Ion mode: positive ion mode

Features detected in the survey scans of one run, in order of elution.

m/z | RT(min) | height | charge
1123.376 | 0.79 | 5.7e1 | -
1233.337 | 0.79 | 4.6e1 | -
106.055 | 0.82 | 4.7e1 | -
336.935 | 0.82 | 4.7e1 | -
176.893 | 0.83 | 4.6e1 | -
298.983 | 0.84 | 6.5e1 | -
120.071 | 0.84 | 4.0e1 | -
131.056 | 0.85 | 6.5e1 | -
176.102 | 0.85 | 4.1e1 | -
478.971 | 0.86 | 2.0e1 | -
118.091 | 0.87 | 5.0e1 | -
249.032 | 0.88 | 4.5e1 | -
145.056 | 0.88 | 2.0e1 | -
166.918 | 0.90 | 1.1e1 | -
134.048 | 0.93 | 5.4e1 | -
1408.295 | 0.93 | 5.0e1 | -
546.107 | 0.93 | 3.8e1 | -
364.056 | 0.95 | 6.3e1 | -
1048.215 | 0.95 | 5.1e1 | -
115.044 | 0.95 | 4.9e1 | -
666.127 | 0.95 | 4.9e1 | -
204.083 | 0.95 | 3.5e1 | -
189.036 | 0.95 | 3.2e1 | -
1126.243 | 0.95 | 2.1e1 | -
1080.171 | 0.96 | 3.7e1 | -
1038.248 | 0.96 | 2.6e1 | -
174.078 | 0.96 | 6.3e1 | -
441.074 | 0.96 | 6.0e1 | -
696.169 | 0.96 | 5.9e1 | 2
1409.294 | 0.96 | 2.9e1 | -
293.992 | 0.97 | 3.7e1 | -
370.061 | 0.97 | 3.4e1 | -
106.055 | 0.97 | 2.7e1 | -
1178.136 | 0.97 | 2.4e1 | -
448.139 | 0.98 | 6.0e1 | -
265.007 | 0.98 | 3.6e1 | -
1543.207 | 0.98 | 2.6e1 | -
1201.148 | 0.99 | 3.0e1 | -
354.089 | 0.99 | 3.0e1 | -
874.027 | 0.99 | 2.6e1 | -
1139.149 | 0.99 | 1.7e1 | -
367.071 | 1.00 | 2.6e1 | -
838.067 | 1.00 | 2.5e1 | -
486.021 | 1.00 | 2.5e1 | -
531.035 | 1.01 | 3.6e1 | -
577.058 | 1.01 | 3.4e1 | -
219.095 | 1.01 | 3.2e1 | -
934.051 | 1.01 | 1.3e1 | -
516.984 | 1.01 | 5.7e1 | -
859.046 | 1.01 | 4.2e1 | -
776.043 | 1.01 | 3.7e1 | -
500.998 | 1.01 | 2.3e1 | -
397.019 | 1.02 | 3.6e1 | -
496.989 | 1.02 | 1.3e1 | -
285.912 | 1.02 | 8.1e0 | -
494.995 | 1.04 | 5.5e1 | -
603.036 | 1.04 | 1.6e1 | -
143.033 | 1.05 | 1.4e1 | -
258.104 | 1.05 | 1.0e1 | -
487.022 | 1.06 | 1.5e1 | -
455.076 | 1.07 | 1.8e1 | -
335.989 | 1.08 | 9.1e0 | -
397.016 | 1.09 | 2.5e1 | -
205.952 | 1.09 | 1.9e1 | -
364.996 | 1.09 | 1.3e1 | -
219.099 | 1.09 | 1.1e1 | -
367.987 | 1.10 | 2.4e1 | -
261.042 | 1.11 | 4.4e1 | -
322.959 | 1.11 | 2.9e1 | -
189.041 | 1.11 | 2.4e1 | -
157.013 | 1.12 | 3.9e1 | -
334.957 | 1.12 | 2.0e1 | -
101.031 | 1.12 | 1.5e1 | -
102.062 | 1.12 | 1.1e1 | -
291.012 | 1.12 | 1.0e1 | -
139.040 | 1.13 | 3.7e1 | -
348.057 | 1.13 | 3.7e1 | -
362.986 | 1.13 | 3.3e1 | -
111.052 | 1.13 | 1.5e1 | -
127.044 | 1.14 | 4.2e1 | -
145.053 | 1.14 | 2.2e1 | -
134.045 | 1.14 | 1.6e1 | -
147.076 | 1.15 | 3.0e1 | -
115.043 | 1.18 | 2.5e1 | -
365.095 | 1.18 | 6.5e1 | -
275.983 | 1.18 | 5.3e1 | -
134.050 | 1.18 | 1.2e1 | -
382.064 | 1.19 | 6.5e1 | -
147.082 | 1.19 | 1.9e1 | -
277.103 | 1.19 | 1.8e1 | -
396.020 | 1.20 | 4.4e1 | -
496.981 | 1.20 | 1.0e1 | -
193.924 | 1.21 | 1.1e1 | -
157.014 | 1.22 | 2.0e1 | -
440.001 | 1.22 | 1.0e1 | -
277.099 | 1.23 | 5.5e1 | -
143.964 | 1.23 | 1.1e1 | -
277.093 | 1.23 | 4.1e1 | -
487.018 | 1.23 | 1.2e1 | -
174.073 | 1.24 | 2.0e1 | -
152.060 | 1.26 | 4.1e1 | -
130.970 | 1.26 | 2.2e1 | -
136.066 | 1.27 | 3.4e1 | -
128.956 | 1.27 | 1.9e1 | -
129.021 | 1.27 | 1.6e1 | -
231.009 | 1.28 | 1.1e1 | -
356.150 | 1.29 | 1.9e1 | -
279.016 | 1.29 | 1.1e1 | -
308.083 | 1.30 | 5.2e1 | -
242.551 | 1.30 | 2.8e1 | -
130.054 | 1.30 | 2.7e1 | -
189.034 | 1.30 | 2.2e1 | -
158.964 | 1.34 | 3.1e1 | -
451.011 | 1.34 | 1.9e1 | -
168.070 | 1.34 | 1.1e1 | -
170.013 | 1.34 | 8.4e0 | -
514.086 | 1.35 | 1.1e1 | -
141.962 | 1.36 | 4.5e1 | -
227.014 | 1.36 | 1.9e1 | -
242.984 | 1.37 | 6.0e1 | -
365.080 | 1.38 | 1.9e1 | -
247.041 | 1.39 | 1.5e1 | -
322.078 | 1.40 | 3.7e1 | -
129.027 | 1.40 | 1.6e1 | -
143.962 | 1.40 | 1.2e1 | -
405.953 | 1.40 | 1.1e1 | -
145.014 | 1.40 | 8.6e0 | -
283.942 | 1.41 | 1.4e1 | -
152.052 | 1.42 | 8.7e0 | -
158.964 | 1.43 | 2.0e1 | -
123.056 | 1.43 | 1.5e1 | -
373.941 | 1.43 | 1.4e1 | -
601.016 | 1.45 | 1.8e1 | -
213.966 | 1.45 | 1.0e1 | -
443.938 | 1.46 | 3.7e1 | -
496.978 | 1.46 | 1.0e1 | -
184.965 | 1.46 | 9.4e0 | -
143.036 | 1.47 | 6.6e1 | -
170.019 | 1.47 | 3.7e1 | -
227.008 | 1.48 | 6.0e1 | -
130.055 | 1.48 | 3.4e1 | -
643.131 | 1.48 | 2.5e1 | -
157.015 | 1.49 | 4.3e1 | -
187.109 | 1.49 | 3.3e1 | -
263.953 | 1.49 | 3.0e1 | -
215.012 | 1.49 | 2.6e1 | -
322.575 | 1.49 | 2.5e1 | -
230.992 | 1.49 | 2.4e1 | -
175.024 | 1.50 | 2.1e1 | -
115.044 | 1.50 | 1.5e1 | -
247.043 | 1.50 | 1.1e1 | -
201.953 | 1.51 | 2.1e1 | -
166.078 | 1.53 | 1.3e1 | -
256.121 | 1.56 | 4.5e1 | -
158.962 | 1.56 | 4.5e1 | -
158.008 | 1.56 | 1.6e1 | -
189.037 | 1.56 | 1.1e1 | -
130.053 | 1.58 | 5.8e1 | -
102.020 | 1.58 | 1.3e1 | -
277.014 | 1.58 | 1.3e1 | -
396.010 | 1.58 | 1.1e1 | -
158.966 | 1.60 | 4.1e1 | -
381.062 | 1.60 | 1.8e1 | -
160.113 | 1.60 | 9.1e0 | -
228.964 | 1.61 | 4.7e1 | -
323.068 | 1.61 | 2.2e1 | -
275.982 | 1.62 | 1.5e1 | -
120.072 | 1.62 | 9.1e0 | -
263.958 | 1.63 | 8.7e0 | -
514.098 | 1.64 | 3.5e1 | -
127.036 | 1.64 | 9.1e0 | -
130.972 | 1.65 | 3.2e1 | -
182.082 | 1.67 | 2.4e1 | -
166.055 | 1.67 | 2.3e1 | -
644.135 | 1.67 | 2.1e1 | -
538.106 | 1.67 | 1.0e1 | -
115.045 | 1.67 | 8.1e0 | -
643.131 | 1.69 | 4.9e1 | -
696.029 | 1.70 | 9.1e0 | -
128.957 | 1.73 | 3.2e1 | -
127.039 | 1.73 | 1.1e1 | -
139.966 | 1.74 | 8.1e0 | -
113.971 | 1.75 | 3.0e1 | -
104.113 | 1.75 | 1.0e1 | -
102.020 | 1.76 | 9.9e0 | -
118.945 | 1.77 | 8.1e0 | -
145.930 | 1.78 | 1.8e1 | -
114.973 | 1.78 | 1.2e1 | -
330.052 | 1.81 | 2.6e1 | -
104.110 | 1.82 | 9.0e0 | -
241.149 | 1.84 | 2.3e1 | -
229.152 | 1.85 | 5.0e1 | -
205.033 | 1.85 | 3.4e1 | -
213.121 | 1.86 | 1.3e1 | -
539.091 | 1.87 | 1.0e1 | -
666.017 | 1.88 | 5.9e1 | -
538.095 | 1.88 | 5.2e1 | -
113.968 | 1.88 | 3.4e1 | -
242.559 | 1.88 | 1.1e1 | -
270.056 | 1.88 | 8.1e0 | -
